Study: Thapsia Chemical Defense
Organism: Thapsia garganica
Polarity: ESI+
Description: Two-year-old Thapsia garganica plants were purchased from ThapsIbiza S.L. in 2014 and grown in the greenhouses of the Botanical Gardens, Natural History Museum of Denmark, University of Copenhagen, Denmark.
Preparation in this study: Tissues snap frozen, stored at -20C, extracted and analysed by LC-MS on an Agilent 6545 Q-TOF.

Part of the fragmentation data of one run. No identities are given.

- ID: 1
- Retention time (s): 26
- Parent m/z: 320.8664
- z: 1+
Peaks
52.7061; 79
122.9223; 999
122.9435; 161
123.6813; 134
131.1651; 27

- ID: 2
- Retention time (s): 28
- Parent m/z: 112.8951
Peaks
47.3619; 999

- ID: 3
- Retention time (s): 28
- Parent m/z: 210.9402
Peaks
193.0053; 999

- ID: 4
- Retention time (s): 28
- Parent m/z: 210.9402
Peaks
53.4784; 999

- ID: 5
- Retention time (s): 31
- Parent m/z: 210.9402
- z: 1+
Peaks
150.9181; 109
210.9389; 999

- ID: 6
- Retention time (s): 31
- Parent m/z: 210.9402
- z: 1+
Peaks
66.2853; 730
149.0605; 999
149.0939; 86
149.1188; 76

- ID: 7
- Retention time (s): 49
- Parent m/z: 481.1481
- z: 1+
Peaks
132.0899; 318
203.0401; 86
245.0218; 166
268.9583; 95
294.9840; 69
299.1059; 110
301.0149; 61
361.1300; 91
388.0882; 75
481.1502; 999

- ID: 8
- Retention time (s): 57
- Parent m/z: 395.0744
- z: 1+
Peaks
55.0531; 549
55.0668; 143
110.9746; 163
136.0735; 471
136.1062; 33
176.0349; 999
176.0905; 33
185.0452; 136
299.1212; 72

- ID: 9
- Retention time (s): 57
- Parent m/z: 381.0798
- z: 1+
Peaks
81.0700; 964
81.0860; 203
114.9555; 364
118.9208; 320
118.9323; 215
127.0207; 999
127.0788; 38
132.0611; 42
134.9731; 927
142.9867; 231
150.9693; 485
202.0859; 957
202.1152; 163
202.1548; 41
302.8640; 111
366.8990; 198

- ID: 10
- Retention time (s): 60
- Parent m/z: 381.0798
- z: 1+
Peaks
62.0579; 999
81.9728; 754
82.0064; 42
119.0481; 265
139.1106; 473
151.1125; 978
151.1568; 80
151.1763; 65
157.0152; 85
196.9474; 261
248.9011; 34
285.0063; 173
298.8787; 532
301.7237; 316
301.7586; 38
316.0306; 950
316.0793; 116
316.1530; 23
325.2240; 978
334.3112; 118
366.0950; 254
381.0793; 204

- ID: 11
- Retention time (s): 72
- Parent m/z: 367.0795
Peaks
71.0473; 142
105.0173; 48
163.0375; 33
165.9918; 20
169.1206; 127
169.1454; 18
169.1663; 11
209.0819; 29
217.0618; 11
223.9954; 107
224.0516; 12
249.0383; 85
271.2600; 10
291.0395; 118
291.0974; 10
301.0477; 22
325.9730; 63
326.0427; 32
328.9560; 86
331.1260; 111
364.8452; 20
367.0783; 999

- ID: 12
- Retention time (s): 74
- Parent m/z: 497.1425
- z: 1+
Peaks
70.0637; 724
119.0854; 87
122.0117; 354
131.0844; 963
131.1138; 103
137.0958; 210
142.9709; 612
158.9944; 92
177.0539; 615
185.0268; 967
196.9519; 200
201.0059; 819
202.0154; 247
204.9949; 999
218.0046; 617
233.1363; 98
233.9336; 112
276.0848; 833
282.0771; 107
293.0132; 150
300.9729; 87
475.3513; 351
